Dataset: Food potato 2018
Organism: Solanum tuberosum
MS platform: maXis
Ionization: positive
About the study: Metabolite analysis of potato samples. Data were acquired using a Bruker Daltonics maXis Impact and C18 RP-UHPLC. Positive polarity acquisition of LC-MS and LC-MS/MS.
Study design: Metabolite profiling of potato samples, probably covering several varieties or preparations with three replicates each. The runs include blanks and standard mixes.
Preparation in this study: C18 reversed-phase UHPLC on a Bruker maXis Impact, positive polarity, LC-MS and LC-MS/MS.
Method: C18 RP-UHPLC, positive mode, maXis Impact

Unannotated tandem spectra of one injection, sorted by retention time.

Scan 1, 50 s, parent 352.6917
226.117|5; 222.112|14; 209.089|11; 164.041|5; 163.038|100; 147.077|5; 145.028|15; 136.072|6; 135.043|19; 130.051|5; 129.100|18; 127.087|10; 117.033|11; 104.050|5

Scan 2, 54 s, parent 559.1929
206.100|4; 205.097|28; 189.074|14; 188.070|100; 163.038|1; 159.091|3; 146.059|11; 144.080|2; 132.080|1

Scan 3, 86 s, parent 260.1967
188.071|29; 171.063|14; 170.059|100; 145.074|6; 143.071|5; 142.063|20; 129.101|4; 120.078|3; 115.053|4; 84.078|5

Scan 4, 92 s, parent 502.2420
367.270|23; 310.213|11; 307.081|19; 294.190|14; 293.186|78; 266.163|30; 223.115|13; 222.112|100; 165.054|7; 148.047|9; 147.043|69; 139.039|10; 129.138|16; 123.043|54

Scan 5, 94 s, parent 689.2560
308.083|5; 307.081|6; 293.103|2; 219.105|1; 218.100|17; 217.097|100; 173.106|2; 171.092|2; 167.034|1; 147.044|5; 145.084|11; 144.080|92; 139.036|1

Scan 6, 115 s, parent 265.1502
222.112|3; 178.057|7; 177.054|100; 150.061|1; 149.059|21; 146.031|6; 145.027|90; 135.042|1; 134.035|3; 123.043|8; 118.036|2; 117.033|22; 112.112|1; 89.039|3

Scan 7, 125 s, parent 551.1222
430.078|4; 429.073|16; 412.065|3; 411.060|13; 405.067|4; 393.053|6; 374.073|3; 273.026|3; 255.021|3; 249.028|3; 164.041|12; 163.038|100; 145.027|9; 135.045|3

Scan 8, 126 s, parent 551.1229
429.070|17; 411.059|16; 405.065|4; 393.051|5; 387.059|4; 273.025|4; 255.016|5; 249.028|3; 237.004|3; 231.016|8; 164.042|11; 163.038|100; 145.027|7; 135.044|8

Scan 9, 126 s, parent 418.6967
367.268|4; 293.186|5; 278.081|6; 254.083|4; 225.075|15; 222.112|15; 183.064|100; 179.012|4; 163.037|13; 129.138|5; 123.041|6; 84.045|4

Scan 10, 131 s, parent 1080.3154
747.143|2; 378.087|1; 377.083|12; 357.108|2; 356.105|8; 355.102|42; 164.041|9; 163.038|100

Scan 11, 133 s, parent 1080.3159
747.141|2; 378.086|1; 377.084|15; 374.074|1; 357.108|1; 356.105|7; 355.102|42; 164.041|10; 163.038|100

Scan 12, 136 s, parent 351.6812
207.112|1; 164.040|3; 163.038|100; 156.076|6; 145.027|14; 136.075|10; 135.043|17; 129.065|1; 117.032|6; 110.070|4; 107.049|1

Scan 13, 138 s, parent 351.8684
164.040|4; 163.038|100; 157.085|2; 156.077|1; 145.027|12; 141.016|1; 136.074|4; 135.043|17; 129.102|2; 117.034|5; 110.070|1; 89.037|1; 86.095|1; 84.081|2

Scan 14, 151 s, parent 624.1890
622.025|100; 558.012|4; 541.005|1; 540.002|10; 477.986|4; 475.990|2; 455.984|1; 415.969|1; 413.973|1; 393.968|2; 177.053|3; 163.058|1; 145.047|3; 127.037|1

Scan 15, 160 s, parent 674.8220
480.169|25; 463.142|16; 371.237|21; 365.142|10; 354.211|25; 317.106|14; 278.110|44; 261.084|15; 250.116|13; 233.090|33; 202.081|16; 175.116|15; 147.042|17; 136.074|100

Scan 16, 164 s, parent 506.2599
326.139|15; 325.136|100; 308.127|8; 307.126|56; 258.142|11; 249.123|9; 240.131|33; 212.137|9; 191.079|72; 159.073|10; 150.055|8; 141.063|12; 129.099|7; 72.081|9

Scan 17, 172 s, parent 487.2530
293.098|32; 292.125|4; 269.156|5; 207.062|7; 201.121|10; 200.100|8; 174.129|5; 173.126|42; 156.074|20; 148.044|7; 147.041|100; 136.074|12; 128.105|5; 110.069|7

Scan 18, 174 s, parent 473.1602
294.102|4; 293.098|27; 222.110|3; 213.088|2; 173.057|1; 169.048|1; 165.052|2; 163.035|2; 148.045|10; 147.041|100; 129.052|1; 119.046|3; 111.041|3; 83.048|2

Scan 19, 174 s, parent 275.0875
203.019|7; 187.072|17; 173.057|32; 169.048|22; 151.036|11; 147.042|100; 145.062|7; 124.989|6; 123.041|15; 120.079|16; 119.047|29; 107.047|53; 91.053|7; 83.048|15

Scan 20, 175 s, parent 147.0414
147.045|5; 129.042|7; 119.048|46; 91.053|100; 65.038|13

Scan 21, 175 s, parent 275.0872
187.071|16; 185.009|7; 173.056|33; 169.046|18; 151.035|14; 148.045|10; 147.041|100; 145.063|7; 123.042|13; 120.078|7; 119.047|26; 107.047|49; 91.053|11; 83.048|21

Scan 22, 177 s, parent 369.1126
178.054|10; 177.052|100; 163.036|10; 149.058|9; 146.030|6; 145.025|58; 136.073|8; 130.089|4; 129.099|21; 120.078|9; 117.032|9; 110.068|8; 86.095|4; 84.079|8

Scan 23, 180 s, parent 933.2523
933.251|7; 773.207|1; 772.204|7; 771.201|15; 480.114|3; 479.111|13; 319.066|3; 318.064|17; 317.061|100

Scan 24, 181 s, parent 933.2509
933.250|7; 773.207|2; 772.204|6; 771.201|15; 480.114|3; 479.111|13; 319.066|3; 318.064|17; 317.061|100

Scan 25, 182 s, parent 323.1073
178.053|8; 177.051|100; 149.057|19; 146.029|6; 145.026|89; 134.031|3; 120.078|3; 118.033|2; 117.031|18; 111.043|2; 110.070|2; 89.037|3; 84.079|2; 83.049|1

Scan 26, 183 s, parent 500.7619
400.189|6; 323.107|33; 186.084|9; 178.056|7; 177.051|100; 175.116|5; 170.057|11; 159.088|41; 157.131|14; 145.025|9; 130.061|7; 129.100|8; 129.063|6; 86.094|8

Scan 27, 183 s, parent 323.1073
178.056|7; 177.051|100; 150.060|2; 149.057|18; 146.028|8; 145.025|98; 134.034|3; 129.100|2; 118.034|2; 117.031|21; 111.042|2; 110.068|2; 89.037|3; 83.046|2

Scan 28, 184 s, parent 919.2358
919.235|9; 759.191|1; 758.187|6; 757.184|15; 466.097|4; 465.095|16; 305.050|2; 304.048|17; 303.045|100

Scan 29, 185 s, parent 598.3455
598.345|95; 524.317|16; 523.315|44; 505.305|13; 495.321|14; 410.234|17; 392.223|6; 317.213|8; 197.125|12; 187.123|10; 186.120|100; 130.102|7; 129.099|91; 84.079|7

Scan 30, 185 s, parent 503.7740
323.106|17; 317.061|46; 247.139|20; 219.143|42; 177.051|84; 169.130|17; 159.088|31; 147.040|26; 136.073|41; 129.098|100; 120.077|57; 110.069|41; 86.095|45; 84.079|28

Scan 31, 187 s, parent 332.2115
222.108|7; 220.134|8; 219.130|52; 201.120|17; 183.108|8; 173.125|69; 155.115|7; 137.020|9; 132.098|54; 129.100|8; 120.079|18; 110.068|14; 86.094|100; 84.079|11

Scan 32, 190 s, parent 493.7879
318.060|22; 317.059|100; 249.086|41; 214.049|29; 213.155|18; 185.161|17; 185.087|23; 157.093|28; 151.059|25; 150.053|33; 147.040|49; 129.098|36; 120.079|22; 86.093|20

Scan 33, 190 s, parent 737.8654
737.865|51; 629.812|6; 629.307|6; 329.174|8; 317.060|20; 245.121|10; 231.114|13; 230.109|100; 217.130|10; 216.092|11; 213.083|8; 133.057|6; 129.098|7; 120.077|14

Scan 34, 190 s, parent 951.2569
771.197|10; 479.109|8; 336.073|7; 335.069|35; 332.078|13; 331.074|34; 318.062|11; 317.059|66; 294.098|6; 293.097|38; 209.040|25; 167.031|10; 148.044|11; 147.041|100

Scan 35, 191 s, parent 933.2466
933.247|11; 773.205|2; 772.201|8; 771.198|18; 480.113|4; 479.109|18; 319.064|3; 318.062|19; 317.059|100

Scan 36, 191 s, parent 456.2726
422.221|83; 325.179|52; 308.154|85; 266.146|98; 249.118|35; 221.122|79; 220.140|47; 211.138|48; 195.072|65; 193.130|35; 184.105|43; 183.146|100; 136.073|66; 86.095|50

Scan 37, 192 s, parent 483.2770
329.221|14; 328.216|69; 325.216|10; 317.059|38; 226.150|56; 197.123|55; 189.083|20; 171.073|17; 170.134|12; 169.130|100; 144.063|11; 129.098|38; 126.051|16; 70.064|14

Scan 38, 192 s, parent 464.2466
318.061|12; 317.059|100; 302.033|3; 200.100|3; 171.109|3; 156.072|7; 147.040|42; 143.113|10; 136.071|14; 129.100|5; 120.077|2; 119.046|4; 110.069|3; 86.094|5

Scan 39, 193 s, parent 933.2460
933.246|11; 773.204|2; 772.201|7; 771.197|17; 480.112|4; 479.109|18; 319.064|3; 318.062|19; 317.059|100

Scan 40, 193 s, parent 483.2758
328.221|8; 318.062|17; 317.059|100; 295.036|7; 199.180|10; 197.125|9; 177.050|8; 173.124|12; 169.129|17; 136.073|16; 129.099|43; 120.076|15; 86.093|11; 84.078|13

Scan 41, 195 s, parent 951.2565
771.199|5; 479.109|6; 336.072|18; 335.069|100; 318.062|6; 317.059|36; 294.100|12; 293.096|70; 275.085|22; 210.043|5; 209.040|53; 167.030|31; 148.044|7; 147.040|79

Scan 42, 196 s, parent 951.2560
479.110|5; 336.073|18; 335.069|100; 331.074|7; 318.062|7; 317.059|41; 294.099|12; 293.096|73; 275.086|23; 210.043|7; 209.040|62; 167.030|38; 148.044|8; 147.040|97

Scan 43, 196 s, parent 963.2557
963.255|10; 803.213|2; 802.211|6; 801.207|14; 480.111|4; 479.108|17; 349.085|1; 335.068|2; 319.064|3; 318.062|16; 317.059|100; 293.096|6; 167.029|1; 147.040|7

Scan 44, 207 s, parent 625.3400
623.027|27; 622.025|100; 558.012|5; 540.002|11; 477.987|5; 475.989|3; 455.985|2; 393.966|2; 261.123|4; 233.127|4; 191.116|4; 136.075|3; 129.101|4; 120.079|10

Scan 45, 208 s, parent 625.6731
624.028|15; 623.027|91; 622.023|100; 558.014|6; 541.003|6; 540.001|18; 477.986|7; 475.990|5; 455.983|4; 415.967|4; 393.966|6; 136.073|5; 129.100|9; 120.079|9

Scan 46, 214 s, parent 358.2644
245.183|14; 227.172|5; 199.176|50; 132.099|7; 129.098|6; 120.079|9; 110.072|5; 86.095|100

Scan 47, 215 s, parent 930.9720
930.973|100; 822.412|10; 821.913|11; 771.199|7; 617.322|11; 616.319|32; 398.198|9; 318.062|7; 317.060|44; 299.131|12; 245.124|8; 219.130|9; 217.130|8; 212.099|7

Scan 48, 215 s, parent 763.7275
638.297|19; 521.304|23; 520.800|48; 503.268|25; 449.230|24; 447.231|44; 446.730|72; 372.150|24; 346.707|25; 344.155|30; 169.131|18; 147.041|66; 136.073|100; 129.101|41

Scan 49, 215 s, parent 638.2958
638.296|37; 476.257|4; 475.255|26; 474.251|88; 458.233|7; 457.237|35; 456.241|88; 294.184|16; 293.181|85; 236.124|10; 223.111|13; 222.108|100; 165.051|4; 123.041|4

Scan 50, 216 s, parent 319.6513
293.180|3; 236.122|3; 223.112|4; 222.107|28; 221.123|5; 165.050|11; 137.057|2; 124.044|10; 123.041|100; 100.076|2; 91.052|4

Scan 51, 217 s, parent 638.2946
638.294|26; 475.253|22; 474.250|71; 458.232|6; 457.236|29; 456.240|71; 396.722|6; 396.221|10; 294.182|14; 293.180|70; 236.124|9; 223.111|14; 222.107|100; 129.099|10

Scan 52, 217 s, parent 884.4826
884.483|100; 882.472|1

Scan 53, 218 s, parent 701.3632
634.359|43; 633.360|100; 629.776|17; 536.304|21; 317.183|33; 187.139|24; 183.145|17; 157.093|20; 147.074|16; 136.073|28; 129.099|82; 120.076|20; 110.068|21; 86.094|33

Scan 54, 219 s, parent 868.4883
868.488|100

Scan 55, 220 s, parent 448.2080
233.112|21; 215.101|22; 191.103|20; 187.108|22; 173.092|16; 164.109|13; 163.108|100; 159.114|15; 145.097|30; 136.072|12; 129.099|12; 125.057|20; 121.060|10; 120.077|16

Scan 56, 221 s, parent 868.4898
868.489|100; 866.472|5; 865.438|2; 864.932|2; 759.363|1; 758.862|2; 703.329|1; 702.824|3; 702.322|5; 701.822|2; 326.165|1; 227.098|2; 213.155|5; 185.160|3

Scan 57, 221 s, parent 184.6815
126.125|45; 101.115|5; 100.109|100; 85.085|6; 84.079|24

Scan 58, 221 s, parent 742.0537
742.054|18; 704.359|9; 704.028|7; 473.281|23; 472.279|100; 472.195|8; 425.233|9; 371.149|11; 300.111|12; 211.140|8; 183.146|7; 169.130|8; 129.099|10; 86.095|7

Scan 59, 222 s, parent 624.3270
622.017|100; 570.313|3; 558.006|4; 539.996|13; 477.979|4; 475.984|3; 393.963|2; 326.164|3; 253.113|6; 187.103|2; 185.161|3; 166.082|6; 129.099|3; 120.078|4

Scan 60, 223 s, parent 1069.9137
1069.914|100; 1066.160|7; 1065.913|10; 1065.656|10; 1065.409|8; 1051.408|7; 1051.155|7; 564.213|12; 563.209|45; 448.186|14; 377.150|32; 349.156|10; 159.087|13; 110.069|21

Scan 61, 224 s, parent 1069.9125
1069.914|97; 1065.654|18; 1065.397|20; 883.456|21; 564.209|29; 563.210|100; 448.182|27; 429.294|18; 378.154|16; 377.149|68; 349.155|27; 159.088|32; 130.061|21; 110.068|41

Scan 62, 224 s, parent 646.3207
502.289|25; 491.250|21; 326.165|22; 298.206|34; 276.163|24; 201.118|35; 185.124|76; 157.130|58; 147.072|38; 136.072|26; 130.047|27; 129.098|100; 110.068|24; 86.095|47

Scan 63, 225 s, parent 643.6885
326.164|23; 298.206|30; 276.164|22; 229.114|16; 201.119|25; 200.136|17; 185.124|53; 157.130|45; 147.073|35; 130.047|19; 129.099|100; 120.078|17; 86.095|39; 84.079|17

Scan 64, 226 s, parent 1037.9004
1037.901|100; 1033.897|9; 1033.649|9; 1033.393|10; 1019.143|8; 436.157|19; 435.154|83; 320.129|26; 250.095|12; 249.093|85; 221.099|55; 175.105|10; 159.087|16; 110.068|11

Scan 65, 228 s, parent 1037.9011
1037.906|48; 436.162|19; 435.154|76; 320.131|38; 317.060|13; 261.119|10; 250.096|10; 249.093|100; 221.099|75; 175.105|11; 159.089|36; 130.063|13; 129.099|12; 120.078|22

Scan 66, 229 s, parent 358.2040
266.156|8; 251.144|11; 240.129|11; 223.150|8; 195.108|7; 178.130|7; 166.057|17; 156.072|53; 143.113|28; 129.099|34; 111.073|11; 110.069|100; 86.094|25; 84.079|16

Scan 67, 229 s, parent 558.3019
200.169|18; 199.165|100; 182.159|16; 181.155|91; 164.147|7; 163.145|55; 163.058|11; 145.047|43; 129.099|11; 127.035|20; 120.077|8; 97.027|8; 86.093|5; 85.027|24

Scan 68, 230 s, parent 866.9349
866.935|74; 794.402|17; 744.870|19; 744.368|20; 593.265|16; 570.313|27; 374.196|22; 356.186|16; 260.102|31; 246.140|86; 147.073|100; 130.046|29; 129.099|16; 120.078|24

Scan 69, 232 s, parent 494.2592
344.189|12; 279.166|23; 245.124|28; 219.145|18; 217.129|35; 215.136|43; 197.126|21; 188.142|16; 187.141|100; 185.086|17; 166.082|15; 129.100|52; 120.078|55; 86.094|35

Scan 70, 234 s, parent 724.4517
724.451|100; 722.435|2; 227.098|1; 183.144|1; 136.071|1; 129.100|1; 86.096|1

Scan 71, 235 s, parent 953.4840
953.473|16; 796.387|15; 737.867|13; 692.366|21; 664.836|19; 664.333|21; 636.316|16; 635.821|25; 627.310|16; 626.816|19; 579.776|17; 579.281|14; 570.274|18; 230.110|100

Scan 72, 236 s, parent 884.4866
884.484|100; 882.467|5; 866.470|1; 415.333|1; 414.330|2; 396.319|1; 383.325|1; 271.200|2; 254.193|1; 253.191|3; 147.062|2; 145.045|1; 129.052|2; 114.088|1

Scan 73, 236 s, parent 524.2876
400.348|9; 399.339|28; 398.336|100; 383.321|3; 263.137|4; 145.048|10; 136.073|5; 129.100|11; 129.052|6; 127.035|5; 120.079|6; 97.027|3; 85.026|12; 71.048|3

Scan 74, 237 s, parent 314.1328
178.055|13; 177.051|100; 149.057|20; 146.028|6; 145.024|73; 122.066|6; 121.062|85; 117.029|20; 116.983|4; 103.053|9; 93.067|7; 91.052|4

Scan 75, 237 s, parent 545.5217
542.783|15; 333.151|14; 313.172|14; 260.191|15; 216.092|19; 186.085|20; 147.111|16; 146.060|23; 136.073|19; 129.099|36; 121.080|13; 120.078|100; 110.069|23; 86.094|22

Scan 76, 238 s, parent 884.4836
884.485|100; 882.504|59; 701.328|2; 408.183|2; 298.171|2; 294.140|3; 271.202|2; 253.190|3; 245.125|2; 197.126|2; 147.067|2; 136.073|2; 129.102|2; 120.078|2

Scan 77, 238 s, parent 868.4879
868.489|100; 866.472|7

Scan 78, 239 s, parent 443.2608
400.340|4; 399.337|31; 398.334|100; 147.061|1; 129.051|3; 85.026|4

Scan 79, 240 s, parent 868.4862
868.487|100; 866.471|1

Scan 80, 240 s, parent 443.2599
400.339|5; 399.336|31; 398.333|100; 147.061|2; 129.051|4; 127.035|1; 85.026|5; 71.048|1

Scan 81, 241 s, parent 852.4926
852.493|100; 850.477|1

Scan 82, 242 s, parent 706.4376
706.437|100

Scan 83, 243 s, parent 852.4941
852.987|2; 852.885|3; 852.495|100

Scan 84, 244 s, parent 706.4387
706.439|100; 704.420|1; 263.134|2; 136.073|1; 129.098|1; 120.078|2

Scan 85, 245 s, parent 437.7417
437.741|4; 400.342|6; 399.338|37; 398.334|100; 380.324|2; 183.172|3; 147.063|3; 129.050|6; 120.080|2; 111.042|4; 98.094|2; 85.027|10; 83.047|2; 71.048|4

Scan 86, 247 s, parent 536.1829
338.100|17; 337.102|100; 325.103|26; 309.107|11; 307.088|12; 306.078|18; 305.076|86; 290.050|24; 277.080|12; 201.050|37; 137.057|34; 136.071|17; 129.099|13; 84.079|10

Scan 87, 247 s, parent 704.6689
264.134|25; 263.134|94; 245.124|23; 244.122|19; 218.139|18; 217.128|18; 183.145|19; 173.127|28; 161.093|24; 136.074|86; 129.100|100; 120.079|22; 110.069|29; 86.095|26

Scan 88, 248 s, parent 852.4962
852.497|100; 850.478|1

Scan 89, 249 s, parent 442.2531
400.348|5; 399.339|21; 398.336|100; 341.175|5; 218.144|5; 136.073|5; 129.102|9; 129.049|7; 120.077|8; 85.026|7; 84.079|8

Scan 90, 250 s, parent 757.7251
757.725|100; 751.719|13; 720.030|14; 682.333|16; 677.014|16; 676.677|12; 648.992|20; 648.658|24; 648.320|21; 490.240|14; 129.100|21; 120.079|13; 110.069|33; 86.095|24

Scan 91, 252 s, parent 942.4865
942.491|5; 940.501|37; 939.498|100; 938.495|88; 896.511|2; 895.509|6; 894.507|8; 129.100|1
